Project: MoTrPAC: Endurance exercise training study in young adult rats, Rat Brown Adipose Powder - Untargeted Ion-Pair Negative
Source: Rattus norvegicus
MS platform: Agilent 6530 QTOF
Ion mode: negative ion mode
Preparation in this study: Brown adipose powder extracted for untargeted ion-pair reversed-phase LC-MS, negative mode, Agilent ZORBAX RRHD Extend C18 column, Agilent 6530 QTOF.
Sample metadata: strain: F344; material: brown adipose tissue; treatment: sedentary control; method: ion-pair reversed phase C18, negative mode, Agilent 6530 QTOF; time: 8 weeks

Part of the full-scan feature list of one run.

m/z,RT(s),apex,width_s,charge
982.956,845,1.7e4,7,-
401.880,847,1.3e4,22,-
130.940,847,1.2e4,48,-
512.259,848,1.4e4,4,1
470.239,849,2.1e4,17,1
571.827,849,1.6e4,22,-
486.853,850,1.5e4,20,-
656.800,850,1.5e4,22,-
1081.666,850,1.1e4,17,-
911.720,851,1.3e4,18,-
501.276,854,3.4e4,5,1
741.773,854,1.4e4,19,-
996.693,855,1.1e4,18,-
146.960,858,2.7e4,44,-
826.746,858,1.3e4,18,-
265.136,864,7.8e4,5,1
529.329,864,1.3e4,5,1
297.141,868,3.6e5,8,1
561.335,868,4.4e4,8,1
382.115,868,3.7e4,8,1
467.089,868,2.1e4,8,1
637.037,868,2.1e4,9,1
722.011,868,1.5e4,11,1
806.985,868,1.4e4,11,1
891.962,868,1.2e4,11,1
552.063,869,2.2e4,9,-
205.153,872,2.3e4,4,1
564.295,873,1.9e4,5,-
661.256,876,3.4e4,4,1
309.164,876,1.6e4,6,-
496.280,878,2.4e4,5,1
577.361,879,1.2e4,9,-
301.158,880,5.6e4,4,-
361.178,880,4.9e4,4,1
421.215,881,7.3e4,5,1
651.062,881,2.2e4,12,-
736.037,881,1.6e4,13,1
730.284,881,1.5e4,9,1
353.190,881,1.5e4,5,-
900.235,881,1.3e4,9,1
821.012,881,1.1e4,14,-
311.161,882,9.0e5,9,1
575.359,882,9.9e4,9,1
396.136,882,9.0e4,9,1
481.111,882,3.7e4,10,1
566.086,882,2.7e4,12,-
623.328,882,2.4e4,7,1
645.310,882,2.3e4,9,1
815.260,882,1.5e4,9,1
199.165,882,1.1e4,5,-
529.279,884,1.4e4,5,-
619.276,885,2.0e5,7,1
704.251,885,3.6e4,7,1
540.303,885,2.3e4,8,1
327.184,885,2.1e4,41,-
789.227,885,1.7e4,7,-
562.284,885,1.3e4,8,-
474.334,885,1.1e4,8,1
595.277,887,4.3e4,6,-
568.258,887,1.4e4,6,1
522.293,887,1.3e4,9,-
595.289,888,5.3e4,5,-
544.279,888,1.3e4,6,1
522.303,888,1.1e4,5,1
653.296,889,1.4e4,3,-
450.263,891,2.6e4,6,1
665.095,891,1.2e4,13,-
325.185,892,6.6e5,11,-
500.279,892,8.1e4,6,1
589.390,892,6.5e4,11,1
410.162,892,5.0e4,11,1
293.180,892,4.3e4,6,1
386.237,892,2.5e4,5,1
495.140,892,2.2e4,11,-
580.117,892,1.7e4,11,-
520.269,892,1.7e4,6,1
653.302,892,1.5e4,4,1
585.257,892,1.5e4,5,-
976.306,892,1.3e4,7,1
552.332,892,1.2e4,6,1
507.274,893,3.2e4,6,1
581.322,894,1.2e5,5,1
578.347,894,5.5e4,5,1
476.279,894,4.5e4,5,1
844.517,894,1.8e4,5,1
666.299,894,1.7e4,5,1
566.330,894,1.5e4,6,-
751.277,894,1.1e4,5,1
572.318,896,2.0e4,5,1
524.279,897,4.1e4,5,1
629.322,897,2.8e4,5,1
626.347,897,1.7e4,5,1
621.305,897,1.4e4,5,1
548.319,898,4.3e4,5,1
279.233,898,1.8e4,5,1
570.301,898,1.7e4,6,-
868.518,898,1.4e4,5,1
605.322,899,2.1e5,5,1
500.279,899,1.2e5,5,1
690.299,899,2.5e4,5,1
